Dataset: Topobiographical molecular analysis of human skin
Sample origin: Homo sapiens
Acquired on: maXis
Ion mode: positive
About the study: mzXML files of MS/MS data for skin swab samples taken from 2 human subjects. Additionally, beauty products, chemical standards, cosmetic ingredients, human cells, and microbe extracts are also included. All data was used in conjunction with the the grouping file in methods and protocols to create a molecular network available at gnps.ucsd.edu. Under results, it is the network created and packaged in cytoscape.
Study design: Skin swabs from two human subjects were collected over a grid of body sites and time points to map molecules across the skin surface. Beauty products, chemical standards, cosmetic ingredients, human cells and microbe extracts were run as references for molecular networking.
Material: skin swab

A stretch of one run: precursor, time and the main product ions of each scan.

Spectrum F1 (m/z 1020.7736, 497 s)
|m/z (Th)|int|
|:-:|:-:|
|1020.7748|100|
|289.2353|19|
|231.1909|12|
|362.2233|12|
|1018.7767|12|
|101.1041|10|
|475.1856|10|
|603.3292|10|
|1017.6602|10|
|108.0503|8|

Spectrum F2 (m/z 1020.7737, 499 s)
|m/z (Th)|int|
|:-:|:-:|
|1020.7761|100|
|231.1940|10|
|449.3279|7|
|189.1446|5|
|233.1526|4|
|715.5482|4|
|1017.6683|4|
|347.2922|4|
|174.1583|4|
|317.1738|4|

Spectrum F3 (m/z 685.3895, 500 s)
|m/z (Th)|int|
|:-:|:-:|
|685.3903|100|
|177.0906|6|
|105.0345|4|
|342.2698|3|
|378.1979|3|
|343.2765|3|
|682.5480|3|
|123.0410|2|
|341.2707|2|
|178.0929|2|

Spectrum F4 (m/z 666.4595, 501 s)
|m/z (Th)|int|
|:-:|:-:|
|341.2654|100|
|666.4621|93|
|177.0892|74|
|342.2691|43|
|377.1919|40|
|105.0328|30|
|663.4872|30|
|664.5663|28|
|273.1673|26|
|423.3574|25|

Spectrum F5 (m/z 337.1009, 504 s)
|m/z (Th)|int|
|:-:|:-:|
|337.1039|100|
|95.0911|4|
|265.2421|4|
|123.1165|4|
|212.2125|4|
|237.2195|3|
|295.0267|3|
|166.0888|3|
|270.0330|3|
|142.1224|3|

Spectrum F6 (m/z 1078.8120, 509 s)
|m/z (Th)|int|
|:-:|:-:|
|1078.8174|100|
|231.1891|6|
|365.1324|5|
|395.2104|5|
|1075.0846|5|
|601.4502|4|
|157.1273|4|
|232.1908|4|
|173.1504|4|
|205.0820|4|

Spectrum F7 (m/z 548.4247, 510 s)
|m/z (Th)|int|
|:-:|:-:|
|548.4267|100|
|539.9108|47|
|540.4091|26|
|295.2216|23|
|173.1536|15|
|540.9214|15|
|541.4174|15|
|115.1121|15|
|277.2048|13|
|545.4495|13|

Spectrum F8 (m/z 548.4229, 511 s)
|m/z (Th)|int|
|:-:|:-:|
|548.4230|100|
|539.9118|62|
|295.2238|39|
|540.4146|39|
|173.1505|30|
|233.1726|25|
|540.9121|23|
|542.3875|21|
|269.7200|19|
|231.1890|16|

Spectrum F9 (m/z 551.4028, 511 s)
|m/z (Th)|int|
|:-:|:-:|
|551.4015|100|
|548.9268|50|
|540.4166|49|
|548.4248|46|
|173.1526|30|
|539.9119|28|
|542.8877|27|
|540.9094|22|
|295.2228|20|
|542.3888|20|

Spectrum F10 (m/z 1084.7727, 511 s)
|m/z (Th)|int|
|:-:|:-:|
|1084.7767|100|
|1080.8112|12|
|1081.8169|12|
|225.1294|9|
|1079.8267|8|
|121.0988|8|
|309.2747|8|
|590.3987|8|
|103.0788|7|
|355.1448|7|

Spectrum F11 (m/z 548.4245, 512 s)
|m/z (Th)|int|
|:-:|:-:|
|548.4271|100|
|539.9110|98|
|540.4140|52|
|173.1540|29|
|542.3931|28|
|541.4170|25|
|298.7389|22|
|540.9161|22|
|542.8959|21|
|115.1101|20|

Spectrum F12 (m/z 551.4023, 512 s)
|m/z (Th)|int|
|:-:|:-:|
|551.4034|100|
|540.4109|55|
|548.4244|55|
|548.9285|54|
|540.9183|40|
|542.3904|39|
|542.8827|34|
|549.4183|28|
|248.1304|26|
|231.1894|23|

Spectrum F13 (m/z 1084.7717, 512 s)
|m/z (Th)|int|
|:-:|:-:|
|1084.7758|100|
|1081.8320|15|
|1080.8335|15|
|1082.7170|13|
|1082.8317|11|
|249.1851|9|
|976.1956|9|
|150.9811|8|
|1079.8170|8|
|213.1493|8|

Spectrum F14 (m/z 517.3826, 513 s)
|m/z (Th)|int|
|:-:|:-:|
|517.3875|100|
|515.3708|18|
|273.1721|13|
|210.1152|12|
|515.3339|11|
|234.1188|10|
|261.1445|10|
|262.1913|10|
|105.0298|9|
|151.0826|9|

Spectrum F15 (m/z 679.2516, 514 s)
|m/z (Th)|int|
|:-:|:-:|
|365.1335|100|
|337.1035|52|
|283.2601|50|
|366.1371|36|
|677.6096|18|
|367.1386|13|
|125.0932|12|
|676.6053|12|
|338.1099|11|
|284.2662|10|

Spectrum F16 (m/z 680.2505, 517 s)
|m/z (Th)|int|
|:-:|:-:|
|365.1352|100|
|337.1056|79|
|366.1391|41|
|283.2643|24|
|677.4502|22|
|284.2635|22|
|676.6171|17|
|338.1136|12|
|319.2240|9|
|367.1410|9|

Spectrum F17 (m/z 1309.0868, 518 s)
|m/z (Th)|int|
|:-:|:-:|
|451.3543|100|
|879.7172|73|
|880.7189|46|
|452.3554|43|
|469.3624|37|
|470.3645|15|
|881.7231|13|
|882.7388|8|
|453.3571|6|

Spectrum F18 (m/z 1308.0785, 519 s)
|m/z (Th)|int|
|:-:|:-:|
|451.3503|100|
|879.7191|93|
|880.7190|51|
|452.3563|42|
|469.3684|39|
|470.3688|18|
|453.3607|17|
|881.7200|15|
|882.7365|11|
|271.1448|9|

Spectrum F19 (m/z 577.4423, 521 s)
|m/z (Th)|int|
|:-:|:-:|
|577.4462|100|
|568.9333|42|
|569.4341|19|
|261.1112|18|
|365.1360|18|
|173.1555|15|
|269.7206|12|
|337.1035|11|
|338.1038|11|
|366.1371|11|

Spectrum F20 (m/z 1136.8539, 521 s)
|m/z (Th)|int|
|:-:|:-:|
|1136.8601|100|
|481.3643|14|
|227.1324|12|
|161.0923|11|
|182.0834|10|
|211.1539|9|
|231.1916|9|
|325.2799|9|
|577.3954|9|
|117.0829|9|

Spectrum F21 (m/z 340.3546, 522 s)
|m/z (Th)|int|
|:-:|:-:|
|340.3554|100|
|163.0738|17|
|338.1044|12|
|105.0321|9|
|301.1430|3|
|111.0447|1|
|245.1639|1|
|338.3128|1|
|268.2523|1|
|338.2141|1|

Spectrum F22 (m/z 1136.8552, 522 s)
|m/z (Th)|int|
|:-:|:-:|
|1136.8594|100|
|173.1495|7|
|1119.8375|7|
|282.8479|6|
|1120.7988|6|
|590.3854|6|
|250.2108|6|
|333.2090|6|
|1021.4952|6|
|1132.7081|6|

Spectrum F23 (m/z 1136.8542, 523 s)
|m/z (Th)|int|
|:-:|:-:|
|1136.8593|100|
|173.1541|19|
|365.1300|7|
|510.2834|7|
|355.2913|7|
|248.1523|7|
|305.2600|6|
|1119.8278|6|
|1132.8633|6|
|551.2750|6|

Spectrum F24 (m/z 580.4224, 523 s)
|m/z (Th)|int|
|:-:|:-:|
|580.4276|100|
|577.9461|81|
|577.4445|52|
|578.4524|51|
|569.9352|34|
|569.4290|29|
|571.4133|28|
|571.9087|25|
|568.9315|20|
|233.1723|19|

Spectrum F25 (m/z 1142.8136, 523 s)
|m/z (Th)|int|
|:-:|:-:|
|1142.8169|100|
|1138.8707|23|
|1139.8649|12|
|118.0985|8|
|1140.8427|7|
|365.1404|7|
|1137.8536|7|
|704.4658|6|
|808.5953|6|
|536.4800|6|

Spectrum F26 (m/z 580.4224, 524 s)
|m/z (Th)|int|
|:-:|:-:|
|580.4233|100|
|577.9495|83|
|578.4487|65|
|577.4457|54|
|568.9326|50|
|569.4320|39|
|173.1528|32|
|571.4088|25|
|569.9395|19|
|117.0906|14|

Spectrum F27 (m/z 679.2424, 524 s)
|m/z (Th)|int|
|:-:|:-:|
|365.1354|100|
|337.1018|56|
|283.2613|39|
|366.1375|26|
|284.2635|20|
|676.6082|16|
|338.1043|15|
|677.6211|12|
|135.1173|8|
|413.3791|7|

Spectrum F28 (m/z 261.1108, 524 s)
|m/z (Th)|int|
|:-:|:-:|
|261.1095|100|
|173.1314|11|
|209.1492|11|
|197.9620|8|
|127.0445|8|
|125.0957|8|
|207.1318|7|
|259.0885|7|
|113.0610|6|
|164.0863|6|

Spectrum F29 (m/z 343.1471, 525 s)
|m/z (Th)|int|
|:-:|:-:|
|163.0744|100|
|105.0334|30|
|164.0773|17|
|311.2183|8|
|283.1191|7|
|309.1972|7|
|273.1953|6|
|341.2009|5|
|116.0228|5|
|106.0354|5|

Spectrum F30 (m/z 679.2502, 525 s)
|m/z (Th)|int|
|:-:|:-:|
|365.1362|100|
|337.1031|47|
|283.2602|35|
|676.6092|33|
|366.1373|31|
|284.2680|18|
|677.4543|14|
|677.6131|13|
|285.2731|9|
|338.1084|9|

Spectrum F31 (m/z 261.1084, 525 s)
|m/z (Th)|int|
|:-:|:-:|
|261.1093|100|
|209.1485|9|
|227.1675|6|
|139.0675|5|
|167.1498|4|
|233.9000|4|
|259.0925|4|
|259.1532|4|

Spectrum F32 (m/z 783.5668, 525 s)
|m/z (Th)|int|
|:-:|:-:|
|781.0965|100|
|780.5939|96|
|781.5875|95|
|365.1354|70|
|783.5684|65|
|337.1051|30|
|283.2635|27|
|117.0923|26|
|781.7017|24|
|175.1302|18|

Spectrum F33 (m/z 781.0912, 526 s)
|m/z (Th)|int|
|:-:|:-:|
|365.1355|100|
|283.2614|90|
|781.0916|66|
|337.1031|52|
|366.1358|47|
|778.6710|42|
|779.5605|28|
|777.4838|28|
|338.1043|25|
|284.2626|24|

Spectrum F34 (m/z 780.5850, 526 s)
|m/z (Th)|int|
|:-:|:-:|
|780.5923|100|
|365.1337|75|
|283.2632|42|
|778.6607|33|
|337.0981|30|
|115.1111|23|
|173.1514|14|
|777.5203|14|
|117.0886|13|
|231.1937|13|

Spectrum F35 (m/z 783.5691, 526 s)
|m/z (Th)|int|
|:-:|:-:|
|365.1338|100|
|780.5880|100|
|781.0967|93|
|781.5948|53|
|783.5744|49|
|337.1050|31|
|173.1530|21|
|366.1349|21|
|115.1093|18|
|780.6785|15|

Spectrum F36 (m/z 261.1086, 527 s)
|m/z (Th)|int|
|:-:|:-:|
|261.1076|100|
|259.0979|12|
|209.1508|10|
|101.0602|5|
|105.0338|5|
|207.1086|5|

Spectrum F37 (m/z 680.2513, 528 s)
|m/z (Th)|int|
|:-:|:-:|
|365.1341|100|
|337.1024|54|
|366.1383|24|
|283.2615|14|
|284.2661|13|
|338.1053|13|
|676.6099|10|
|677.6060|7|
|678.6077|6|
|663.4459|6|

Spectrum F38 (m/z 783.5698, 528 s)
|m/z (Th)|int|
|:-:|:-:|
|781.0949|100|
|365.1333|93|
|780.5907|77|
|783.5673|56|
|781.5931|47|
|366.1408|39|
|173.1518|26|
|233.1710|23|
|337.1042|22|
|117.0901|19|

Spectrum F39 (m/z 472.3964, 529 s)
|m/z (Th)|int|
|:-:|:-:|
|175.0140|100|
|143.0679|15|
|176.0175|12|
|455.3359|12|
|315.1733|11|
|437.3569|9|
|193.0212|8|
|456.3667|8|
|455.3682|6|
|195.0910|6|

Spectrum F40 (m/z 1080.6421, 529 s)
|m/z (Th)|int|
|:-:|:-:|
|1080.6504|100|
|177.0905|66|
|201.1108|58|
|341.2682|45|
|112.0442|41|
|745.3229|33|
|1077.7812|33|
|1063.6560|31|
|545.2337|29|
|709.4252|28|

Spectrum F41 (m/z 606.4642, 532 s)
|m/z (Th)|int|
|:-:|:-:|
|606.4667|100|
|365.1371|55|
|598.4553|30|
|597.9571|27|
|366.1379|25|
|423.3637|25|
|261.1075|19|
|117.0917|18|
|598.9565|16|
|600.4358|15|

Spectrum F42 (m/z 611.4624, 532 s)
|m/z (Th)|int|
|:-:|:-:|
|423.3595|100|
|424.3662|30|
|295.2232|17|
|425.3643|15|
|173.1526|13|
|609.4474|12|
|149.0942|11|
|608.4068|9|
|214.1553|8|
|559.4612|8|

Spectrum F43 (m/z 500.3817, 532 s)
|m/z (Th)|int|
|:-:|:-:|
|175.0139|100|
|315.1698|18|
|455.3279|14|
|316.1793|9|
|261.1087|9|
|193.0205|8|
|151.1057|8|
|373.9219|8|
|457.3327|8|
|384.2454|7|

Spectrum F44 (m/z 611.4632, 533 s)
|m/z (Th)|int|
|:-:|:-:|
|423.3613|100|
|609.4456|36|
|424.3619|33|
|608.4219|29|
|272.6951|26|
|173.1519|23|
|608.9452|21|
|243.1764|21|
|293.1725|20|
|277.2145|19|

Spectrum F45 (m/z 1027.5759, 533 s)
|m/z (Th)|int|
|:-:|:-:|
|365.1353|100|
|366.1365|25|
|685.4352|11|
|686.4414|7|
|439.2007|5|
|367.1376|5|

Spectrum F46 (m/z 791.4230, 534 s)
|m/z (Th)|int|
|:-:|:-:|
|337.1038|100|
|338.1077|24|
|309.2771|13|
|310.2809|9|
|311.2919|8|
|339.1096|7|
|456.3275|7|
|109.0967|6|
|110.0519|6|
|788.5899|6|

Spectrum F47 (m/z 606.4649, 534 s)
|m/z (Th)|int|
|:-:|:-:|
|606.4684|100|
|598.4565|25|
|597.9538|20|
|365.1320|11|
|173.1530|9|
|600.9352|8|
|115.1121|7|
|600.4379|7|
|598.9521|6|
|366.1377|6|

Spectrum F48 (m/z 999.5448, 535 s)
|m/z (Th)|int|
|:-:|:-:|
|337.1032|100|
|685.4330|23|
|338.1078|14|
|686.4415|8|
|339.1082|5|
|545.3918|5|

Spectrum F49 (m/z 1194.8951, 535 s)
|m/z (Th)|int|
|:-:|:-:|
|1194.8983|100|
|531.3964|9|
|536.3951|9|
|307.2625|8|
|173.1573|7|
|157.1050|5|
|118.0875|5|
|535.3975|5|
|573.4131|5|
|743.4910|5|

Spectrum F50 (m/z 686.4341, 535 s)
|m/z (Th)|int|
|:-:|:-:|
|686.4379|100|
|665.4562|37|
|610.4109|21|
|308.1461|20|
|251.0889|20|
|651.5657|20|
|666.4655|19|
|187.0721|18|
|233.0759|18|
|683.4904|17|

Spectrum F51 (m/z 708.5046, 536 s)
|m/z (Th)|int|
|:-:|:-:|
|365.1353|100|
|663.4534|39|
|439.2011|35|
|708.5098|31|
|383.1374|27|
|495.2629|26|
|664.4601|22|
|366.1394|21|
|440.2037|14|
|327.0776|14|

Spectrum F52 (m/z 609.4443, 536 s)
|m/z (Th)|int|
|:-:|:-:|
|606.9673|100|
|609.4476|96|
|606.4678|88|
|607.4680|56|
|597.9547|32|
|173.1529|28|
|598.4551|26|
|598.9526|13|
|600.4338|12|
|233.1702|11|

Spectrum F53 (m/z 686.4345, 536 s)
|m/z (Th)|int|
|:-:|:-:|
|686.4413|100|
|233.0765|24|
|666.4591|22|
|682.5718|21|
|206.1342|17|
|665.4619|17|
|381.1104|16|
|684.5529|16|
|411.3508|14|
|385.1403|14|

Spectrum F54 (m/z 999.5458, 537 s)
|m/z (Th)|int|
|:-:|:-:|
|337.1032|100|
|338.1065|18|
|685.4332|13|
|686.4411|8|
|339.1074|6|
|664.4611|5|

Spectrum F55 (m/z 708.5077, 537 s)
|m/z (Th)|int|
|:-:|:-:|
|365.1339|100|
|663.4496|32|
|439.1984|26|
|366.1391|26|
|383.1382|21|
|495.2658|19|
|664.4526|18|
|708.5102|17|
|327.0769|12|
|440.2025|12|

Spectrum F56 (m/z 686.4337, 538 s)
|m/z (Th)|int|
|:-:|:-:|
|686.4367|100|
|111.0783|17|
|323.2572|15|
|665.4565|15|
|271.1582|14|
|411.3694|14|
|442.2045|13|
|227.1249|13|
|494.3334|12|
|386.1454|11|

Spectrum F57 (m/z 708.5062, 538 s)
|m/z (Th)|int|
|:-:|:-:|
|365.1351|100|
|663.4513|41|
|708.5110|38|
|366.1374|28|
|664.4548|23|
|439.2009|23|
|383.1393|19|
|327.0784|18|
|607.3906|9|
|495.2649|8|

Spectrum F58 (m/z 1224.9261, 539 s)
|m/z (Th)|int|
|:-:|:-:|
|309.2779|100|
|1224.9290|33|
|310.2802|31|
|561.4155|7|
|307.2635|6|
|1222.9159|5|
|663.4417|5|
|559.3840|5|
|1221.8405|5|
|557.4136|4|

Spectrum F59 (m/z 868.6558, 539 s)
|m/z (Th)|int|
|:-:|:-:|
|173.1531|100|
|868.6589|98|
|866.7112|66|
|866.6669|50|
|325.2679|48|
|865.6647|43|
|866.5428|40|
|256.2302|37|
|275.1996|37|
|524.3423|36|

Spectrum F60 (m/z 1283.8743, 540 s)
|m/z (Th)|int|
|:-:|:-:|
|621.4312|100|
|622.4329|46|
|623.4390|12|
|618.4438|6|
|495.2951|5|
|624.4396|4|

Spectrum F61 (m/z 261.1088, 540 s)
|m/z (Th)|int|
|:-:|:-:|
|261.1069|100|
|259.0945|10|
|167.1254|7|
|139.0719|6|
|224.1040|6|
|227.1531|5|
|207.1383|5|
|225.1469|5|

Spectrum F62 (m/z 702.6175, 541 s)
|m/z (Th)|int|
|:-:|:-:|
|702.6248|100|
|365.1327|82|
|309.2762|77|
|163.0734|29|
|310.2809|23|
|419.2368|17|
|311.2874|16|
|269.2425|15|
|700.6252|14|
|343.1503|14|

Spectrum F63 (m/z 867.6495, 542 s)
|m/z (Th)|int|
|:-:|:-:|
|867.6571|100|
|115.1101|21|
|865.6973|20|
|173.1510|16|
|117.0909|15|
|309.2769|13|
|231.1905|13|
|255.2252|12|
|690.6339|9|
|864.6945|9|

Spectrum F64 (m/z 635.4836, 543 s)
|m/z (Th)|int|
|:-:|:-:|
|283.1466|100|
|627.2291|86|
|626.7187|70|
|231.1059|46|
|632.2626|44|
|632.3254|44|
|633.1858|41|
|284.1533|39|
|617.2012|39|
|629.7077|31|

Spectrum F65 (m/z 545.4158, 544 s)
|m/z (Th)|int|
|:-:|:-:|
|260.9433|100|
|337.8361|64|
|538.8143|57|
|98.9645|55|
|120.0070|53|
|378.7603|53|
|543.7199|53|
|408.6851|51|
|121.0040|49|
|284.0399|47|

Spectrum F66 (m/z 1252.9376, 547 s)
|m/z (Th)|int|
|:-:|:-:|
|115.0615|100|
|1235.3976|88|
|397.2240|79|
|719.0767|76|
|115.0275|73|
|584.1228|73|
|772.7535|73|
|1251.3494|73|
|117.0426|70|
|173.0812|70|

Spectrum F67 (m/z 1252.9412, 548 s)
|m/z (Th)|int|
|:-:|:-:|
|1252.9392|100|
|116.9957|36|
|173.0117|19|
|658.9130|16|
|1250.7294|16|
|230.9072|15|
|283.0396|15|
|444.8079|15|
|115.0241|14|
|360.9920|14|

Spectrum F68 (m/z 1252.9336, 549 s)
|m/z (Th)|int|
|:-:|:-:|
|1252.9420|100|
|309.0300|19|
|1248.9313|19|
|1250.9082|17|
|134.8887|16|
|283.0456|16|
|309.8269|16|
|296.0267|16|
|628.0876|15|
|116.9933|14|

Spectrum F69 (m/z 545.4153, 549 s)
|m/z (Th)|int|
|:-:|:-:|
|260.9312|100|
|364.8501|77|
|336.8336|75|
|221.0522|62|
|299.0167|62|
|337.8357|56|
|118.9858|52|
|150.9526|52|
|185.0007|50|
|258.9468|50|

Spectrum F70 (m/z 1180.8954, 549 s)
|m/z (Th)|int|
|:-:|:-:|
|309.0303|100|
|310.0325|42|
|364.8399|10|
|311.0358|9|
|1178.9556|6|
|283.0345|5|
|326.7123|5|
|208.9946|5|
|295.0394|5|
|307.0104|5|

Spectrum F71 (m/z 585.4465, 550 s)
|m/z (Th)|int|
|:-:|:-:|
|411.0288|100|
|412.0342|39|
|294.9547|19|
|173.0158|17|
|292.9762|15|
|230.9353|12|
|283.0358|12|
|130.9798|10|
|582.9748|10|
|413.0620|10|

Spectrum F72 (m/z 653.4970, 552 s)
|m/z (Th)|int|
|:-:|:-:|
|336.8317|100|
|337.8367|48|
|370.9396|14|
|651.9914|14|
|360.9453|11|
|260.8891|10|
|304.9983|9|
|338.8304|8|
|378.9427|8|
|650.9045|8|

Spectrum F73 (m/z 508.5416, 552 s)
|m/z (Th)|int|
|:-:|:-:|
|256.0523|100|
|504.9874|87|
|284.0643|83|
|506.9843|77|
|285.0829|68|
|260.8945|65|
|464.8067|62|
|493.0219|62|
|269.0334|60|
|345.1706|60|

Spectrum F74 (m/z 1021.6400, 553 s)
|m/z (Th)|int|
|:-:|:-:|
|281.0153|100|
|894.7814|94|
|309.0269|78|
|1016.8819|62|
|1017.9223|53|
|132.9155|51|
|712.8913|49|
|748.8450|47|
|825.6638|47|
|1019.9186|47|

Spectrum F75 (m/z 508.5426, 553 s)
|m/z (Th)|int|
|:-:|:-:|
|256.0598|100|
|284.0668|72|
|337.8329|64|
|507.0240|50|
|102.0101|48|
|93.9889|41|
|178.9659|37|
|270.0905|36|
|465.0016|36|
|208.9512|33|

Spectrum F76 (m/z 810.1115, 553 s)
|m/z (Th)|int|
|:-:|:-:|
|283.0342|100|
|808.0331|62|
|284.0356|47|
|364.8427|35|
|807.9243|17|
|805.9001|12|
|174.9922|11|
|115.0189|9|
|800.9673|9|
|808.3839|9|

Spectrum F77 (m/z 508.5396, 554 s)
|m/z (Th)|int|
|:-:|:-:|
|256.0560|100|
|506.9928|37|
|232.8893|26|
|285.0649|24|
|336.8315|22|
|137.9478|20|
|494.9930|20|
|365.8524|19|
|103.0081|18|
|172.0276|18|

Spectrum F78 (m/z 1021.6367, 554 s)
|m/z (Th)|int|
|:-:|:-:|
|895.7830|100|
|1017.9701|70|
|894.7820|69|
|1017.9117|60|
|694.8420|57|
|678.9424|48|
|748.8227|48|
|1019.8787|48|
|1019.9485|48|
|1018.9111|45|

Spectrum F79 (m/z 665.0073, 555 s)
|m/z (Th)|int|
|:-:|:-:|
|663.0188|100|
|592.6609|25|
|660.9915|23|
|661.9951|20|
|662.9361|19|
|364.8393|16|
|116.9953|15|
|173.0120|15|
|132.9806|15|
|140.9977|15|

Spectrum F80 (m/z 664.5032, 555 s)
|m/z (Th)|int|
|:-:|:-:|
|364.8422|100|
|173.0140|96|
|661.9365|88|
|99.0037|84|
|208.9426|80|
|661.6402|74|
|662.9362|74|
|116.9984|72|
|662.9540|72|
|312.0517|64|

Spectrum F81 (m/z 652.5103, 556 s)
|m/z (Th)|int|
|:-:|:-:|
|336.8320|100|
|337.8336|27|
|360.9408|19|
|411.0263|13|
|651.0014|12|
|378.9448|11|
|365.8372|10|
|339.8375|9|
|650.9155|8|
|370.9331|8|

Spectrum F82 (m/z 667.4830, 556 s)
|m/z (Th)|int|
|:-:|:-:|
|664.4745|100|
|663.9716|79|
|664.9724|52|
|665.4769|39|
|665.9783|28|
|665.0292|23|
|324.9344|21|
|115.0177|17|
|655.4701|14|
|213.9796|14|

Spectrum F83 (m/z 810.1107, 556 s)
|m/z (Th)|int|
|:-:|:-:|
|283.0345|100|
|808.0343|50|
|364.8421|49|
|284.0352|23|
|365.8414|16|
|173.0128|16|
|806.9319|16|
|115.0181|15|
|116.9955|11|
|174.9915|11|

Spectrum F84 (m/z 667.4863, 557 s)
|m/z (Th)|int|
|:-:|:-:|
|664.4750|100|
|663.9762|81|
|664.9764|42|
|663.0119|14|
|115.0182|14|
|665.4721|12|
|173.0117|11|
|116.9957|7|
|347.0078|6|
|655.4644|6|

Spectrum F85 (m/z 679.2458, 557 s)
|m/z (Th)|int|
|:-:|:-:|
|364.8409|100|
|336.8313|48|
|283.0332|36|
|365.8421|33|
|676.0595|18|
|284.0339|14|
|677.0626|14|
|337.8344|7|
|338.8398|6|
|366.8448|5|

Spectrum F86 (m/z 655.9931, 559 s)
|m/z (Th)|int|
|:-:|:-:|
|309.0269|100|
|651.9868|38|
|400.9052|35|
|337.8378|34|
|173.0172|26|
|360.9400|26|
|653.0007|23|
|283.0376|22|
|654.0010|22|
|336.8353|22|

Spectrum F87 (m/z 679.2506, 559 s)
|m/z (Th)|int|
|:-:|:-:|
|364.8409|100|
|336.8316|58|
|283.0350|40|
|365.8442|21|
|337.8326|10|
|676.0594|9|
|284.0370|7|
|677.0614|7|
|121.0059|4|

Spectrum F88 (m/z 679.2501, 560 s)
|m/z (Th)|int|
|:-:|:-:|
|364.8416|100|
|336.8321|38|
|365.8455|28|
|283.0339|23|
|676.0652|15|
|677.0682|12|
|284.0345|12|
|337.8385|11|
|366.8517|5|
|135.0112|4|

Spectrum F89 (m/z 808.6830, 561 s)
|m/z (Th)|int|
|:-:|:-:|
|283.0353|100|
|173.0145|45|
|284.0386|40|
|116.9966|24|
|115.0188|23|
|231.0092|22|
|364.8425|21|
|242.9815|19|
|213.9810|19|
|232.9867|17|

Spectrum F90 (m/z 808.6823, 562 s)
|m/z (Th)|int|
|:-:|:-:|
|283.0337|100|
|173.0124|32|
|284.0357|23|
|115.0194|17|
|241.0071|14|
|231.0074|12|
|174.9920|12|
|289.0033|10|
|232.9872|10|
|270.0003|10|

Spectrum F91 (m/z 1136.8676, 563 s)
|m/z (Th)|int|
|:-:|:-:|
|309.0287|100|
|310.0308|20|
|364.8404|5|

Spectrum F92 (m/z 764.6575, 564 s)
|m/z (Th)|int|
|:-:|:-:|
|283.0354|100|
|284.0374|15|
|364.8367|13|
|503.8907|12|
|762.9250|11|
|762.0446|10|
|282.0162|9|
|309.0310|9|
|761.9849|9|
|761.9333|8|

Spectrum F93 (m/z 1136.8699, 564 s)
|m/z (Th)|int|
|:-:|:-:|
|309.0290|100|
|310.0318|27|
|311.0355|8|

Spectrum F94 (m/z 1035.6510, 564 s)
|m/z (Th)|int|
|:-:|:-:|
|908.7893|100|
|694.8261|86|
|1031.8893|86|
|494.8911|74|
|909.8043|68|
|1032.8441|68|
|1033.9266|66|
|563.8902|62|
|1030.8748|62|
|281.0225|58|

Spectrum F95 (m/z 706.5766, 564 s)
|m/z (Th)|int|
|:-:|:-:|
|364.8410|100|
|365.8424|28|
|260.8988|10|
|703.0584|7|
|311.0456|7|
|309.0271|6|
|310.0345|5|
|323.0319|4|
|232.9900|4|
|428.9442|4|

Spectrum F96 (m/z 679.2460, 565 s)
|m/z (Th)|int|
|:-:|:-:|
|364.8409|100|
|336.8326|53|
|365.8428|33|
|337.8346|14|
|283.0348|10|
|284.0382|6|
|338.8315|6|
|676.9091|5|
|676.9857|4|

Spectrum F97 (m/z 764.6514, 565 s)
|m/z (Th)|int|
|:-:|:-:|
|283.0340|100|
|284.0360|20|
|763.0758|13|
|763.0181|13|
|309.0316|12|
|760.9469|12|
|761.9329|11|
|762.9561|11|
|366.9058|10|
|245.0040|10|

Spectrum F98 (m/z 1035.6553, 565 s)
|m/z (Th)|int|
|:-:|:-:|
|908.7899|100|
|1030.8956|70|
|1032.8777|68|
|1031.8894|64|
|762.8472|55|
|709.8538|45|
|1032.8269|45|
|1031.9688|44|
|909.7789|43|
|1032.9631|43|

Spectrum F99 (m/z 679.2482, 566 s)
|m/z (Th)|int|
|:-:|:-:|
|364.8430|100|
|336.8337|54|
|365.8423|17|
|337.8361|13|
|283.0350|9|
|676.0624|7|
|366.8459|5|
|677.0110|4|

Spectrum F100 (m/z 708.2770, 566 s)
|m/z (Th)|int|
|:-:|:-:|
|364.8416|100|
|365.8449|18|
|706.0096|5|

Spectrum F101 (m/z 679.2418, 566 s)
|m/z (Th)|int|
|:-:|:-:|
|364.8417|100|
|336.8337|48|
|365.8436|23|
|337.8358|11|
|366.8491|6|
|677.0095|5|
|676.0698|4|

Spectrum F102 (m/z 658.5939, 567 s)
|m/z (Th)|int|
|:-:|:-:|
|309.0287|100|
|310.0341|28|
|400.9077|19|
|641.0649|18|
|656.9390|16|
|307.0256|11|
|401.9157|11|
|109.0120|10|
|460.0022|10|
|256.0277|9|

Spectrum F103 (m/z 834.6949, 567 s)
|m/z (Th)|int|
|:-:|:-:|
|309.0293|100|
|830.9270|42|
|708.8442|31|
|310.0359|24|
|831.4434|18|
|311.0306|15|
|668.0510|15|
|832.0156|14|
|128.9483|13|
|813.9554|12|

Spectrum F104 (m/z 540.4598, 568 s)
|m/z (Th)|int|
|:-:|:-:|
|210.9627|100|
|192.9661|30|
|211.9642|21|
|522.0633|14|
|504.0678|14|
|250.0511|13|
|174.9704|9|
|128.9487|9|
|538.0031|8|
|132.9940|7|

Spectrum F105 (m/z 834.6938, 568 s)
|m/z (Th)|int|
|:-:|:-:|
|309.0284|100|
|708.8518|27|
|310.0325|27|
|830.9263|25|
|311.0435|24|
|832.0084|23|
|562.9000|19|
|831.9417|17|
|814.9056|16|
|350.9216|15|

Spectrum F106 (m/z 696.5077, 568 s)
|m/z (Th)|int|
|:-:|:-:|
|692.9688|100|
|693.4760|86|
|693.9695|43|
|309.0272|31|
|283.0392|29|
|694.9546|22|
|352.7916|19|
|694.0718|19|
|115.0151|17|
|232.9851|15|

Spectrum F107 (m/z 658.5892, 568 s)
|m/z (Th)|int|
|:-:|:-:|
|309.0291|100|
|656.9474|24|
|310.0298|23|
|655.9720|19|
|255.0260|14|
|283.0366|12|
|624.9623|12|
|312.0454|10|
|400.9032|10|
|402.9224|9|

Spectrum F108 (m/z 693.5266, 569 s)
|m/z (Th)|int|
|:-:|:-:|
|116.9965|100|
|690.9540|98|
|255.0287|95|
|684.9557|91|
|690.9033|91|
|691.0341|75|
|691.9752|72|
|684.4686|69|
|297.0386|67|
|688.9738|64|

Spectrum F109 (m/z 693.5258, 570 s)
|m/z (Th)|int|
|:-:|:-:|
|173.0139|100|
|255.0289|94|
|691.9713|73|
|685.4727|69|
|684.9641|68|
|684.4631|63|
|231.0061|58|
|686.4634|57|
|689.9749|57|
|380.7964|55|

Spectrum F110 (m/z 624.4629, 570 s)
|m/z (Th)|int|
|:-:|:-:|
|622.9626|100|
|210.9241|30|
|622.0261|25|
|620.9357|20|
|617.2980|18|
|622.8614|16|
|591.1047|14|
|526.9655|13|
|592.0085|13|
|121.0038|12|

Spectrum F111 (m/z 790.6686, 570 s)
|m/z (Th)|int|
|:-:|:-:|
|309.0278|100|
|311.0444|67|
|788.9354|26|
|310.0317|23|
|787.9470|22|
|787.9796|19|
|626.0660|16|
|150.0164|13|
|166.9736|12|
|227.0161|12|

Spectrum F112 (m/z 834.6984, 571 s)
|m/z (Th)|int|
|:-:|:-:|
|309.0302|100|
|310.0323|31|
|311.0367|20|
|832.0210|16|
|830.9536|14|
|833.0170|14|
|123.0181|13|
|832.9268|10|
|90.9772|10|
|447.7050|9|

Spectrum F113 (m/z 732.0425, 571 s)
|m/z (Th)|int|
|:-:|:-:|
|309.0290|100|
|255.0229|30|
|310.0343|24|
|729.9441|24|
|732.0492|23|
|730.0428|19|
|700.9929|15|
|698.4328|14|
|260.8992|14|
|278.8578|13|

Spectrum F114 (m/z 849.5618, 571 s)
|m/z (Th)|int|
|:-:|:-:|
|283.0336|100|
|284.0331|28|
|532.9889|23|
|846.9502|16|
|364.8409|15|
|508.9095|13|
|533.9793|11|
|231.9958|11|
|795.9178|10|
|844.9266|10|

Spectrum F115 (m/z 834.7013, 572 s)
|m/z (Th)|int|
|:-:|:-:|
|309.0305|100|
|310.0310|33|
|832.0309|24|
|311.0463|13|
|830.9468|10|
|312.0483|8|
|833.0375|8|
|364.8383|7|
|832.9348|7|
|556.9522|7|

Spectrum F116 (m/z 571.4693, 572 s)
|m/z (Th)|int|
|:-:|:-:|
|411.0311|100|
|336.8337|39|
|412.0335|37|
|413.0374|21|
|260.8971|14|
|568.9761|12|
|364.8385|11|
|279.0138|9|
|108.9782|8|
|536.5289|7|

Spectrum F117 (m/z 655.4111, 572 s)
|m/z (Th)|int|
|:-:|:-:|
|309.0291|100|
|336.8325|29|
|337.8320|26|
|310.0316|26|
|459.0005|25|
|652.9935|19|
|283.0386|15|
|338.8390|14|
|294.9485|14|
|276.9611|13|

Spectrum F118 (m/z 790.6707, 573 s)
|m/z (Th)|int|
|:-:|:-:|
|309.0311|100|
|311.0449|33|
|626.0623|25|
|627.0631|18|
|788.9285|17|
|310.0324|16|
|622.9544|13|
|786.9553|12|
|336.8384|12|
|502.8919|12|
